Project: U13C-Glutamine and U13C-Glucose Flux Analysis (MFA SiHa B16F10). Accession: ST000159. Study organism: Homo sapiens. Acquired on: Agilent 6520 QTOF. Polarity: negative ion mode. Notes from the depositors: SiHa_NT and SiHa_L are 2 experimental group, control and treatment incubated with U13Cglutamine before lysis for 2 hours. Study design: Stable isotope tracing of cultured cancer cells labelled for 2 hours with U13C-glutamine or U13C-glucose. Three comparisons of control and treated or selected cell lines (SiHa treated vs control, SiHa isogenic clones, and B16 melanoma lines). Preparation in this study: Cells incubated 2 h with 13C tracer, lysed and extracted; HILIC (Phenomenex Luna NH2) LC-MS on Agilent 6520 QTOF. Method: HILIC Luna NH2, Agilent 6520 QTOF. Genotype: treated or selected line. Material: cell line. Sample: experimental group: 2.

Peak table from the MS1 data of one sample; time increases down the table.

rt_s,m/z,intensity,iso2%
1077,188.936,1.3e3,-
1080,459.306,1.3e3,-
1081,176.982,2.7e3,-
1081,214.914,1.8e3,-
1081,249.019,1.4e3,-
1082,281.037,2.9e3,-
1082,208.067,1.2e3,-
1082,230.859,9.8e2,-
1083,254.959,1.5e3,-
1083,402.992,1.0e3,-
1085,115.023,2.1e3,-
1085,280.034,1.8e3,-
1085,177.027,1.3e3,-
1086,590.063,2.3e3,-
1086,205.036,1.6e3,-
1086,131.025,1.2e3,-
1086,120.037,1.1e3,-
1086,228.974,1.1e3,-
1086,308.835,9.6e2,-
1087,585.045,3.3e3,23
1087,298.005,1.2e3,-
1087,299.007,1.2e3,-
1087,592.069,1.1e3,-
1087,132.029,1.0e3,-
1088,114.019,3.1e3,-
1088,112.012,2.6e3,-
1088,295.993,1.5e3,-
1088,236.868,1.3e3,-
1088,402.995,1.2e3,-
1088,208.937,9.6e2,-
1089,294.993,2.2e3,-
1089,297.001,1.9e3,-
1089,186.974,1.3e3,-
1090,152.931,1.0e3,-
1090,747.085,9.8e2,-
1090,257.928,9.7e2,-
1090,116.026,9.6e2,-
1091,147.029,1.0e3,-
1091,87.009,9.5e2,-
1094,249.018,1.4e3,-
1094,330.894,1.0e3,-
1096,304.169,9.6e2,-
1097,285.098,1.4e3,-
1097,318.146,9.6e2,-
1098,220.887,2.8e3,-
1099,131.027,9.8e2,-
1100,208.070,1.1e3,-
1101,137.936,1.5e3,-
1101,255.234,1.4e3,-
1101,459.309,1.0e3,-
1103,214.911,2.3e3,-
1104,233.048,1.5e3,-
1104,134.934,1.0e3,-
1104,247.052,9.6e2,-
1105,150.940,1.9e3,-
1105,129.020,1.7e3,-
1105,190.898,9.7e2,-
1107,176.979,1.9e3,-
1107,332.851,1.0e3,-
1107,310.977,9.7e2,-
1108,230.860,1.1e3,-
1109,354.850,9.8e2,-
1110,94.981,2.2e3,-
1110,288.908,1.4e3,-
1110,187.995,1.1e3,-
1111,263.006,2.5e3,-
1111,236.864,1.4e3,-
1111,307.083,1.2e3,-
1111,311.901,1.2e3,-
1112,294.891,1.8e3,-
1112,351.859,1.2e3,-
1112,308.838,1.1e3,-
1113,475.302,1.3e3,-
1113,177.034,1.2e3,-
1114,370.870,2.2e3,-
1115,880.021,2.7e3,-
1115,176.981,2.3e3,-
1115,691.975,1.8e3,-
1115,196.992,1.4e3,-
1115,997.015,1.0e3,-
1115,247.045,9.6e2,-
1117,275.107,1.1e3,-
1119,219.562,1.5e3,-
1119,211.078,1.2e3,-
1120,253.020,1.6e3,-
1120,307.081,1.2e3,-
1120,235.183,1.1e3,-
1121,880.021,2.1e3,-
1121,402.010,1.7e3,-
1121,691.975,1.6e3,-
1122,270.929,1.8e3,-
1122,447.274,1.8e3,-
1122,348.853,1.0e3,-
1122,489.284,1.0e3,-
1122,235.109,1.0e3,-
1122,312.983,1.0e3,-
1124,150.942,2.0e3,-
1125,196.994,1.4e3,-
1126,332.857,1.0e3,-
1127,174.059,1.9e3,-
1127,285.047,1.4e3,-
1128,325.018,1.1e3,-
1128,194.031,1.0e3,-
1128,407.018,1.0e3,-
1129,195.031,2.0e3,-
1129,157.123,1.3e3,-
1129,208.070,1.1e3,-
1129,473.289,9.9e2,-
1130,152.933,1.1e3,-
1131,294.891,2.0e3,-
1131,416.269,1.6e3,-
1131,330.898,1.3e3,-
1132,410.018,2.7e3,-
1132,146.029,9.3e2,-
1133,177.896,1.5e3,-
1133,411.025,1.4e3,-
1133,440.950,1.1e3,-
1133,403.999,1.0e3,-
1134,433.294,2.6e3,-
1134,411.020,1.3e3,-
1136,308.836,1.4e3,-
1136,405.002,1.2e3,-
1136,398.862,1.0e3,-
1136,146.033,9.4e2,-
1137,307.076,1.4e3,-
1137,445.968,1.1e3,-
1138,430.031,1.7e3,-
1138,312.897,1.3e3,-
1138,435.282,9.4e2,-
1139,427.024,2.6e3,-
1139,192.953,1.7e3,-
1139,453.017,1.3e3,-
1139,371.866,1.1e3,-
1140,249.021,1.5e3,-
1140,503.998,1.3e3,-
1140,236.863,1.2e3,-
1140,429.031,1.0e3,-
1141,463.978,3.0e3,-
1141,448.001,2.3e3,-
1141,468.991,1.6e3,-
1141,473.289,1.1e3,-
1141,346.058,1.1e3,-
1142,428.027,1.8e3,-
1143,397.866,1.1e3,-
1143,330.846,9.4e2,-
1144,1041.046,1.7e3,-
1145,271.881,1.1e3,-
1146,254.957,1.8e3,-
1146,361.187,9.5e2,-
1148,146.030,1.1e3,-
1149,233.047,1.6e3,-
1149,247.047,1.2e3,-
1150,412.822,1.5e3,-
1150,271.098,1.3e3,-
1151,348.856,1.3e3,-
1152,236.864,1.1e3,-
1152,275.882,9.9e2,-
1152,318.144,9.7e2,-
1153,459.308,1.2e3,-
1153,475.302,1.2e3,-
1153,177.895,1.1e3,-
1153,235.183,1.1e3,-
1153,332.859,1.0e3,-
1153,351.860,9.8e2,-
1153,434.289,9.4e2,-
1154,235.112,9.7e2,-
1155,188.904,2.3e3,-
1155,248.870,2.1e3,-
1155,137.936,2.0e3,-
1155,253.021,1.7e3,-
1155,288.910,1.5e3,-
1156,398.858,1.2e3,-
1156,308.842,1.1e3,-
1156,380.002,1.0e3,-
1157,691.974,3.3e3,-
1157,1176.237,2.4e3,-
1157,1030.012,2.3e3,-
1157,285.042,1.2e3,-
1158,255.232,1.7e3,-
1159,214.914,2.6e3,-
1159,440.873,1.1e3,-
1159,459.303,1.0e3,-
1160,176.924,2.6e3,-
1160,323.072,2.2e3,-
1160,134.971,1.7e3,-
1161,307.078,2.8e3,-
1161,318.886,9.7e2,-
1162,342.044,3.0e3,31
1162,379.998,1.1e3,-
1163,240.051,3.1e3,-
1163,326.079,1.4e3,-
1163,146.034,9.6e2,-
1164,216.053,1.4e3,-
1164,177.034,1.1e3,-
1164,216.916,9.7e2,-
1165,212.911,2.4e3,-
1165,324.076,2.4e3,-
1165,254.895,1.7e3,-
1165,325.077,1.7e3,-
1165,305.060,1.6e3,-
1165,275.108,1.2e3,-
1165,371.869,1.2e3,-
1165,261.126,1.1e3,-
1166,358.017,3.3e3,-
1166,186.973,1.9e3,-
1166,440.868,1.0e3,-
1167,188.906,1.7e3,-
1168,255.235,1.2e3,-
1169,235.180,1.0e3,-
1169,360.020,9.9e2,-
1170,249.019,1.3e3,-
1170,353.854,9.6e2,-
1170,312.987,9.4e2,-
1171,159.893,1.0e3,-
1172,211.914,1.1e3,-
1172,247.048,9.6e2,-
1173,259.920,1.2e3,-
1173,177.896,1.2e3,-
1173,134.935,1.1e3,-
1175,233.048,1.7e3,-
1175,414.869,1.4e3,-
1175,193.043,9.7e2,-
1176,254.892,1.4e3,-
1176,325.020,9.3e2,-
1177,308.837,1.4e3,-
1178,983.006,3.3e3,-
1178,691.975,1.8e3,-
1178,1030.013,1.5e3,-
1178,956.983,1.2e3,-
1178,351.861,1.1e3,-
1178,255.233,1.1e3,-
1178,348.857,1.0e3,-
1178,1176.241,1.0e3,-
1179,312.894,1.6e3,-
1179,330.895,1.3e3,-
1179,310.089,1.1e3,-
1179,473.288,1.1e3,-
1180,260.917,9.9e2,-
1181,176.922,2.7e3,-
1181,354.853,1.2e3,-
1181,456.826,1.0e3,-
1182,214.914,3.0e3,-
1182,459.307,1.0e3,-
1183,345.012,1.7e3,-
1183,230.859,1.2e3,-
1183,374.854,1.2e3,-
1183,304.170,9.6e2,-
1184,235.184,1.0e3,-
1185,176.981,1.8e3,-
1185,254.960,1.4e3,-
1186,176.045,2.2e3,-
1186,270.930,2.0e3,-
1186,236.864,1.3e3,-
1186,461.291,1.1e3,-
1186,434.293,9.8e2,-
1187,196.993,1.4e3,-
1188,257.925,1.5e3,-
1189,308.836,1.4e3,-
1189,447.034,1.3e3,-
1189,159.895,1.1e3,-
1189,312.985,1.1e3,-
1190,442.017,1.5e3,-
1190,358.883,1.1e3,-
1190,271.096,1.1e3,-
1190,318.884,1.1e3,-
1191,449.289,2.4e3,-
1191,372.868,1.1e3,-
1192,233.046,1.4e3,-
1193,311.901,2.0e3,-
1193,254.955,1.2e3,-
1193,134.934,1.1e3,-
1193,271.881,1.0e3,-
1193,353.855,1.0e3,-
1194,354.855,1.3e3,-
1194,489.281,1.1e3,-
1197,249.018,1.2e3,-
1198,285.096,1.1e3,-
1198,236.863,1.1e3,-
1198,208.071,1.0e3,-
1198,275.882,9.4e2,-
1199,348.857,1.1e3,-
1199,406.247,1.1e3,-
1200,447.277,1.7e3,-
1200,330.899,1.6e3,-
1202,275.106,1.4e3,-
1202,177.900,9.8e2,-
1203,195.033,1.7e3,-
1203,285.046,1.3e3,-
1204,233.044,1.4e3,-
1206,174.059,1.9e3,-
1206,448.272,9.3e2,-
1207,311.091,1.0e3,-
1208,248.972,1.9e3,-
1209,176.979,1.9e3,-
1209,254.959,1.5e3,-
1209,261.061,1.2e3,-
1209,348.858,1.2e3,-
1210,982.999,2.8e3,-
1210,364.889,1.7e3,-
1210,371.871,1.3e3,-
1210,193.053,1.1e3,-
1211,196.990,1.1e3,-
1212,214.913,2.9e3,-
1212,288.910,1.9e3,-
1213,353.859,1.5e3,-
1213,432.261,1.1e3,-
1215,481.976,1.8e3,-
1215,330.897,1.2e3,-
1215,366.884,1.1e3,-
1216,447.275,1.3e3,-
1217,254.903,1.6e3,-
1217,526.940,9.4e2,-
1218,271.881,1.0e3,-
1219,208.934,2.4e3,-
1219,408.014,2.2e3,-
1220,233.043,1.5e3,-
1220,428.837,1.4e3,-
1220,276.879,1.2e3,-
1220,208.072,1.0e3,-
1220,404.232,9.4e2,-
1220,484.971,9.3e2,-
1221,271.095,1.2e3,-
1222,489.983,2.7e3,-
1222,402.994,2.1e3,-
1222,549.947,1.2e3,-
1222,491.800,9.9e2,-
1223,351.860,1.1e3,-
1223,459.310,1.1e3,-
1224,490.987,1.7e3,-
1224,520.915,1.3e3,-
1224,504.939,1.2e3,-
1224,351.863,9.3e2,-
1225,408.011,2.6e3,-
1225,525.934,1.6e3,-
1225,409.014,1.2e3,-
1225,526.933,1.1e3,-
1225,358.877,1.1e3,-
1226,509.980,1.9e3,-
1226,486.979,1.7e3,-
1226,514.949,1.4e3,-
1226,508.987,1.1e3,-
1226,529.953,9.6e2,-
1227,191.020,1.8e3,-
1227,176.978,1.7e3,-
1228,507.992,2.3e3,-
1228,275.881,1.2e3,-
1228,159.893,1.2e3,-
1228,549.944,1.2e3,-
1228,410.018,1.1e3,-
1228,477.835,1.0e3,-
1229,195.032,2.5e3,-
1229,439.871,1.2e3,-
1230,691.975,2.2e3,-
1230,1030.013,2.0e3,-
1230,310.090,1.4e3,-
1230,380.904,1.2e3,-
1230,997.012,1.0e3,-
1231,448.001,1.6e3,-
1231,570.945,1.5e3,-
1231,427.025,1.0e3,-
1232,512.000,1.9e3,-
1232,263.475,1.1e3,-
1232,193.041,1.1e3,-
1232,525.937,1.1e3,-
1233,548.958,3.2e3,-
1233,309.086,2.0e3,-
1233,346.055,1.5e3,-
1233,233.046,1.5e3,-
1233,192.952,1.2e3,-
1233,545.944,1.0e3,-
1233,364.892,9.7e2,-
1234,431.037,3.3e3,-
1234,565.931,1.7e3,-
1234,150.944,1.5e3,-
1234,177.897,1.1e3,-
1235,506.990,3.2e3,-
1235,532.982,2.5e3,-
1235,134.047,1.3e3,-
1235,528.962,1.3e3,-
1235,158.924,1.2e3,-
1237,508.995,1.2e3,-
1237,477.841,9.3e2,-
1238,311.091,1.2e3,-
1239,457.832,1.7e3,-
1240,264.007,1.7e3,-
1240,150.940,1.3e3,-
1240,512.008,1.2e3,-
1240,260.919,1.2e3,-
1240,249.016,9.8e2,-
1241,233.043,1.4e3,-
1243,577.817,1.0e3,-
1243,271.881,1.0e3,-
1245,435.275,1.0e3,-
1247,312.900,2.1e3,-
1247,285.095,1.0e3,-
1248,188.906,1.5e3,-
1248,248.971,1.4e3,-
1248,461.291,1.1e3,-
1248,348.861,1.1e3,-
1248,211.916,1.1e3,-
